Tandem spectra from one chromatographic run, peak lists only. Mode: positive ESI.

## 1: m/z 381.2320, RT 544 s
strong (>30%): 181.1015 195.1164 363.3053 364.3092 366.3232
medium (5-30%): 105.0634 107.0820 128.0652 135.1207 139.0043 171.1174 175.1507 176.1159 180.0942 191.1797 194.1102 198.0363 204.1883 206.1951 209.1340 215.0582 223.1465 229.1880 231.2540 237.1620 239.2383 245.1970 287.2342 315.2234 326.1743 330.9283 339.1823 365.1624 365.3214 378.3006 378.7907

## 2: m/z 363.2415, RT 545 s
strong (>30%): 109.0674 121.1087 124.1190 129.0692 142.0806 145.1162 157.1022 158.9643 170.1098 177.1156 184.1277 187.0611 187.0910 191.1852 197.1315 210.1415 213.1611 223.1510 226.9515 239.2345 240.1625 240.2427 251.1785 254.2566 255.2539 263.2642 267.1628 283.8480 295.1941 313.2053 326.2497 343.1995 345.2863 360.3791 361.1381 361.1691

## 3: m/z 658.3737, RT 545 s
strong (>30%): 431.3143
medium (5-30%): 91.0560 109.0786 121.0642 128.0631 133.0652 133.1019 143.0857 149.1001 151.1122 161.0946 167.1085 169.0991 183.0761 189.0946 193.0819 239.2369 251.2069 259.1322 293.1358 296.2344 331.2614 362.2755 374.1983 405.3011 429.3374 444.3575 459.3421 513.3629 526.3211 527.3352 531.3621 589.4349 590.4479 613.4014 625.3963

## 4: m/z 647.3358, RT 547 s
strong (>30%): 431.3147 432.3128 644.4210 645.4260
medium (5-30%): 106.0344 174.0671 176.0706 177.0833 178.1001 179.1099 193.0900 216.1186 245.1073 275.1240 317.1763 331.2321 335.2316 349.1718 373.1926 375.2085 403.2773 415.2318 429.2997 430.2974 433.3182 459.3393 505.7695 514.3558 515.3685 529.3636 531.3634 533.2838 534.3021 611.4159 613.4467 643.4150

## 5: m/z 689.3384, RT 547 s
strong (>30%): 161.0550 259.1279 557.3821 558.3904 687.4435
medium (5-30%): 126.0998 133.0627 149.0547 208.1857 243.1331 245.1108 261.1371 291.1017 293.0369 317.1338 331.1597 359.1890 359.2274 429.2951 431.2996 432.3466 447.2111 457.2872 457.3250 489.2185 497.3652 498.4299 513.3467 540.3728 553.3748 553.4178 600.4000 623.4310 624.4479 638.4494 658.2765

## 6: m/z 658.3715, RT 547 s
strong (>30%): 431.3140
medium (5-30%): 107.0841 109.0639 131.0816 145.1049 157.1023 159.0784 161.1038 166.0822 173.1340 175.0873 193.0848 193.1297 201.0975 227.1407 252.8778 291.2308 344.2657 366.2542 391.2127 391.2696 405.3042 420.3161 429.2901 430.2885 443.3162 527.3400 527.3831 531.3671 533.3687 559.3907 629.4333 631.4179 654.4393 655.9554 656.4541

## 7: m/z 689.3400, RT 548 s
strong (>30%): 161.0559 259.1293 557.3802 558.3833
medium (5-30%): 162.0623 243.1313 245.1149 260.1316 275.1269 277.1370 293.1363 305.2445 321.2356 339.2500 373.1900 391.2091 419.3206 431.3127 497.3600 524.3718 524.4030 539.3719 540.3725 541.3764 553.4196 554.4118 555.4121 559.3877 623.4266 624.4282 657.4248 658.4434 671.4442 685.4290 686.4678 687.4450

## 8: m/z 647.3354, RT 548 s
strong (>30%): 177.0892 337.2667 357.2039 375.2091 431.3124 432.3134 515.3727 644.4132 644.4510 645.4387
medium (5-30%): 92.0587 121.1055 130.9796 149.1007 161.0960 175.0775 194.1097 210.0963 211.0637 259.1259 273.1182 275.1231 277.1395 317.1866 341.1157 377.1263 387.1765 429.3010 431.4570 516.3780 527.3653 529.3542 530.3850 532.3575 542.9379 613.4338

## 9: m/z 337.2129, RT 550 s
strong (>30%): 277.2477
medium (5-30%): 118.0751 121.0649 171.0346 194.1596 205.1604 213.1882 233.1832 271.0632 276.2344 277.1517 278.2516 296.2816 297.0597 313.2049 320.2588 335.0891 335.2130 335.2531 335.2932

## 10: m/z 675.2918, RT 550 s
strong (>30%): 673.4609
medium (5-30%): 137.1030 160.1225 161.0562 161.0934 162.0623 175.0739 179.0697 181.0806 193.0834 193.1267 217.0818 233.1182 243.0989 245.1144 261.1056 277.1522 373.2024 416.2903 426.2808 429.3028 431.3152 432.3088 457.3199 469.3408 485.3201 497.3256 533.3221 543.3367 557.3803 589.3833 595.4135 609.4087 618.6772 641.4342 673.3340

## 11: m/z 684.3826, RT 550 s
strong (>30%): 92.0492 105.0733 125.0933 133.0993 138.0928 151.1121 159.0792 162.0623 199.1239 211.1504 229.0797 231.1021 235.0668 257.2602 259.1280 261.1126 261.1442 277.1447 294.9301 307.1592 311.2920 325.1751 369.2762 385.2033 388.6951 402.1050 409.1347 413.3316 429.2896 445.2868 469.3284 485.3494 539.3836 550.3210 557.3795 625.4156

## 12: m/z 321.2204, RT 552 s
strong (>30%): 97.0350 319.1350 319.1884 319.2265
medium (5-30%): 143.1044 145.0487 149.1346 161.1287 165.0832 188.1262 188.1562 190.0773 195.1034 202.0097 221.2296 231.1413 262.1152 263.2795 265.2496 278.0401 278.9301 291.7059 306.1694 319.0995 319.2815

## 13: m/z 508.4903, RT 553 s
strong (>30%): 98.9597 105.0733 108.0953 145.0990 151.1072 155.1010 163.0415 165.0244 169.0235 185.0897 186.1254 193.0741 195.9159 199.1435 204.1593 227.1434 236.1633 239.0867 245.1497 264.9515 270.3101 277.2079 314.2516 321.0755 346.7916 347.7632 362.2201 402.3722 409.2271 422.1491 431.3145 443.3177 465.2744 465.3343 505.3537 506.3417

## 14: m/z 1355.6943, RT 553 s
strong (>30%): 689.4563
medium (5-30%): 457.3300 458.3313 557.3770 558.3831 657.4469 690.4599 691.4587
weak (<5%): 136.9935 145.0990 171.0423 175.1186 193.0934 217.0817 221.1112 226.9551 249.0879 281.1980 287.1356 349.1897 355.2136 357.1789 400.1877 411.1657 424.9627 473.3152 493.1252 519.3563 643.4208 655.4574 659.4093 673.4802 691.3729 693.4411 972.9198 1353.8247

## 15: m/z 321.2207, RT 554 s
strong (>30%): 319.1313 319.2219 319.2768
medium (5-30%): 136.0818 139.0343 171.1203 173.0730 173.1335 178.1121 191.0194 191.1850 202.1651 206.1229 257.1035 261.1107 270.1397 277.2176 280.8809 306.7230

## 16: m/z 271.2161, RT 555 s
strong (>30%): 88.0720 98.1003 101.0591 103.0755 111.0888 111.1161 124.0409 131.1046 135.0054 135.1201 151.1461 153.1392 163.1481 164.0466 171.1358 176.9719 184.1027 191.1844 195.1783 199.1573 210.2027 214.9901 228.1826 269.1870

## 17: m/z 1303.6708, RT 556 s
strong (>30%): 663.4432 664.4457
medium (5-30%): 431.3117 432.3146 531.3661 532.3659 631.4187 665.4516
weak (<5%): 136.0191 137.0562 257.1151 259.1279 359.1810 362.2753 433.3154 447.2977 513.3627 514.3722 533.3691 559.3936 629.4407 632.4214 647.4464 648.4479 657.3918 658.4843 659.4055 659.4960 660.4799 661.4126 666.4604 667.4389 669.4255 674.4536 679.4164 680.4232

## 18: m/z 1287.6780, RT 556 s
strong (>30%): 647.4482 648.4486 663.4427 664.4462
medium (5-30%): 157.0973 315.1655 320.2021 429.3047 431.3103 432.3172 447.3065 529.3414 531.3638 532.3659 533.3734 610.4237 613.4435 632.4313 643.4153 643.5109 644.4225 645.4259 649.4483 651.4300 658.4888 665.4529 945.2175 951.5911 1284.7836 1285.7803
weak (<5%): 207.0916 243.1371 328.1742 375.2844 447.2392 633.4526

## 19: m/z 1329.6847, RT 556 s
strong (>30%): 663.4454 664.4434 685.4263
medium (5-30%): 209.0646 241.0876 247.1599 248.1024 265.2526 299.1031 301.2114 327.1584 343.0989 431.3087 432.3077 459.2454 459.4672 479.3246 508.3715 531.3598 541.3198 616.4557 651.4456 659.5067 663.6669 665.4385 667.4160 677.4380 678.5032 679.4102 686.4352 687.4414 689.4551 690.4553 692.4549 693.4655 1325.8540

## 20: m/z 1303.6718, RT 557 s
strong (>30%): 663.4420 664.4481
medium (5-30%): 431.3147 531.3667 665.4513
weak (<5%): 107.0860 117.0716 221.1210 228.0656 275.1673 330.3085 357.2041 367.1794 432.3160 443.1919 449.3168 463.3147 497.3562 527.3854 532.3697 629.4351 631.4195 632.4192 637.3725 648.4491 658.4858 659.4152 659.4857 660.3933 661.4380 662.4474 666.4541 667.2508 679.4168 685.4291 828.5162

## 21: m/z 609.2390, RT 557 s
strong (>30%): 355.1892 421.2375 507.2780 522.2979 581.3145 582.3123
medium (5-30%): 105.0703 136.0053 149.1055 150.0985 165.0908 175.1501 179.1468 192.8888 207.1443 214.1304 222.1392 241.1558 243.1376 291.1928 341.3249 356.2033 363.3647 438.9290 465.2256 476.2578 478.2843 480.2404 493.2613 494.2665 508.2714 589.3732 589.4553 606.9180 607.2907 607.3380

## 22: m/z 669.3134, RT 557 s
strong (>30%): 122.0763 131.0501 137.0563 158.9611 175.0685 177.0961 178.1627 211.1561 215.1392 245.1307 259.1317 273.2198 277.1606 283.2529 293.1351 312.3002 343.1877 357.2043 387.1270 431.3085 433.3136 441.2899 457.3293 497.3632 541.3890 555.3837 564.2780 664.2573 664.4344 665.4399 665.8841 666.4498 667.4649
medium (5-30%): 248.1779 303.1440 455.3169

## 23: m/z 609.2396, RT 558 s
strong (>30%): 421.2376 522.2979 581.3122 582.3121
medium (5-30%): 143.0844 422.2408 435.2547 436.2606 462.2296 465.2336 476.2534 477.2575 479.2473 493.2619 494.2652 507.2736 508.2799 523.3046 535.3091 552.2754 553.2805 580.3007 583.3269 594.3123
weak (<5%): 607.4734

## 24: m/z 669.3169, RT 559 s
strong (>30%): 259.1276 541.3906 665.4522 666.4583 667.4765
medium (5-30%): 95.0516 175.0638 177.0859 177.1653 182.9839 195.1089 201.0914 207.1041 233.1150 260.1309 271.1285 283.2137 289.1555 333.2917 343.1938 361.0884 387.2953 431.3118 455.3265 462.3642 483.3065 539.3784 541.4776 542.3928 605.4236 632.4834 641.4435 656.4637 664.4674 666.4483 667.4148

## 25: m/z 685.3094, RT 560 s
strong (>30%): 457.3271 683.4376
medium (5-30%): 83.1146 107.0847 110.0760 137.0563 148.0551 157.0974 161.0536 161.1211 175.0764 176.0916 191.1047 197.0204 201.1676 221.1052 247.1006 251.1461 259.1299 271.1662 275.1310 287.1658 288.9186 302.2091 321.3215 331.1869 342.1931 357.1627 396.7792 401.3091 402.3042 456.2272 520.3044 542.3763 557.3839 655.4626

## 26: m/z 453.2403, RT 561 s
strong (>30%): 113.1010 172.0719 188.1043 188.9951 189.0143 199.1406 199.1743 200.1725 232.0922 251.2218 253.8783 256.2588 266.1481 267.1392 289.1368 301.9705 317.1615 321.1931 329.1305 362.2314 371.1674 373.7174 384.2272 385.2326 390.2657 413.1772 413.2625 433.7579 437.2296 449.5024 450.2639 450.3128 451.1557 451.3160

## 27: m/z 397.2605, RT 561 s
strong (>30%): 119.0913 139.1447 175.9015 187.0686 214.0751 217.1051 255.2118 279.2126 297.2584 303.2648 304.2684 318.0836 380.3092 385.3436 394.2148 395.2546 397.2611

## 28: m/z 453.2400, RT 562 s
strong (>30%): 119.8960 131.0872 163.1505 173.0597 177.0193 177.1253 195.2114 214.1067 253.1586 276.0819 281.2475 301.7072 303.2751 315.1017 316.1623 327.0750 342.0378 376.2446 385.2284 387.8196 409.3027 413.2705 414.2661 415.2180 415.3396 417.3211 417.4437 427.7271 429.1812 439.3667 449.2695 449.3117 449.8264 451.2305

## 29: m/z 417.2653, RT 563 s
strong (>30%): 135.0812 147.1241 399.3252
medium (5-30%): 89.9645 93.0713 105.0690 113.1050 117.0668 123.1205 136.0883 141.0641 145.0747 149.0311 149.0590 149.1343 161.0988 163.1047 165.1723 171.1182 175.1159 176.1150 187.1118 197.1374 207.2081 213.1324 218.0793 220.1442 247.2316 259.1653 263.2467 273.2719 285.2531 351.1775 357.3111 381.3139 400.3320

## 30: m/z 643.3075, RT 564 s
strong (>30%): 259.1287 429.2985
medium (5-30%): 137.0552 142.9253 207.0976 211.0049 243.0930 258.1578 271.1669 275.1253 277.1703 363.2686 381.2320 388.2815 430.2968 431.3021 434.0050 444.3179 457.3651 487.3321 497.3614 511.3449 512.3442 514.3571 515.3685 529.3492 531.3592 573.4076 595.3940 595.4395 613.3792 613.3994 640.4166 641.3402 641.4128 641.5570

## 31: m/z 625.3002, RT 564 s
strong (>30%): 93.0692 147.1118 161.0568 173.0725 175.0720 176.1174 183.1179 205.0808 217.1600 226.9452 257.1116 259.1284 271.0358 296.1776 317.2135 319.1907 343.2492 355.1871 355.2460 355.9890 356.2181 359.2574 379.2181 403.2812 429.2980 454.2131 511.3318 511.3880 512.3307 529.3107 557.3751 596.3989 597.4196 597.4568 622.0471 623.3931

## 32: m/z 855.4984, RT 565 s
strong (>30%): 439.3168 440.3244
medium (5-30%): 77.0743 191.0876 207.1063 219.0998 226.9572 239.1566 243.9411 251.1200 264.2675 271.1013 317.1693 331.2918 332.1290 340.1922 366.3182 419.2088 436.8096 439.5321 441.2927 441.3572 442.2984 450.8265 457.3322 458.3346 459.3295 469.2845 486.4248 580.1942 596.2852 617.4080 625.5339 636.3809 761.3732 855.5079

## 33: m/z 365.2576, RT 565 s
strong (>30%): 142.0791 143.0826 157.1026 158.1039 159.1167 363.1629 363.3146
medium (5-30%): 90.9733 94.0761 95.0883 95.1058 97.1034 108.0558 109.0967 115.0540 129.0912 141.0696 149.0298 149.1294 158.9690 160.1186 180.8766 195.1169 198.1305 212.1515 226.9485 238.2469 239.2431 247.1408 301.2268 307.3432 335.2994 350.2723 363.2136 363.2808 365.2631

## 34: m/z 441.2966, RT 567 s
strong (>30%): 105.0720 111.1307 122.1025 133.0980 177.1640 205.1952 213.1639 241.1894 303.2440 363.3148 438.3447 439.3146 439.3470 441.2930
medium (5-30%): 107.0824 130.1606 135.1290 147.1145 151.1084 159.1114 163.1460 187.1475 198.1474 201.1730 216.1815 221.1256 235.1671 235.2345 271.2101 311.2807 323.2752 328.2713 412.2996 420.3158 422.4265 424.3223

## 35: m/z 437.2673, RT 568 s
strong (>30%): 147.1235 182.0936 200.1692 235.1698 350.0706 434.2889 435.2911
medium (5-30%): 117.0713 119.0845 121.0995 135.0806 145.0989 149.1318 159.1263 173.1302 177.1596 187.1689 189.1670 191.1770 207.1724 208.1761 209.0757 213.0219 215.1354 231.1727 236.1596 287.2340 296.2361 297.2645 298.2225 303.8920 315.1580 352.2783 366.9802 419.3111 434.1506

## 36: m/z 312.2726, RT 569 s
strong (>30%): 115.9608 135.0829 149.1294 161.1005 171.0028 173.1355 175.0312 216.0152 233.8046 244.9276 257.1732 266.2578 273.2224 310.2630

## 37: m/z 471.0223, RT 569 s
strong (>30%): 116.0528 172.1161 393.3016 429.2551 469.2873 469.3870
medium (5-30%): 128.1504 156.9823 168.1291 174.1188 183.1208 208.0469 231.0849 253.0318 284.1717 336.9338 389.2158 401.3020 403.0500 412.3800 427.3236 430.9885 435.2584 451.3384 467.5466 468.1147 468.5239

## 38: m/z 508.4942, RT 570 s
strong (>30%): 88.1074 149.1270 158.9633 165.0956 167.1166 172.1106 181.0827 254.2806 255.1095 279.1555 282.0790 286.9494 304.8955 358.2722 375.3302 376.2484 379.3504 392.1975 437.2370 442.3074 443.2998 462.3590 465.3229 471.0984 471.7299 475.3458 484.3517 505.2600 505.3312 506.3448 506.7928

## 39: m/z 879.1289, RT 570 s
strong (>30%): 471.1048 473.1019
medium (5-30%): 172.1159 472.1060 474.1046 475.0995
weak (<5%): 116.0526 128.1436 173.1200 227.9539 268.0230 270.0159 286.0338 287.0355 288.0343 367.0604 395.1575 446.3679 451.2182 476.1019 522.5956 561.3686

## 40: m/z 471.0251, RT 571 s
strong (>30%): 172.1160 469.2897
medium (5-30%): 116.0521 128.1435 173.1161 263.1561 265.9629 268.0280 286.0374 288.0447 395.1680
weak (<5%): 97.0995 111.0425 118.0466 129.9858 140.0519 170.1088 174.1098 191.1125 205.0896 207.0951 267.9718 271.0328 284.1818 298.0336 336.3387 337.2882 359.8521 397.1491 439.2448 468.4894 469.3862

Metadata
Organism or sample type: Cyanobacteria
Mass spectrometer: maXis
Preparation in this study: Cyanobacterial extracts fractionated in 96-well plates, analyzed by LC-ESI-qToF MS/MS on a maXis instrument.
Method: LC-ESI-qToF MS/MS, maXis
Study: Cyanobacteria
MassIVE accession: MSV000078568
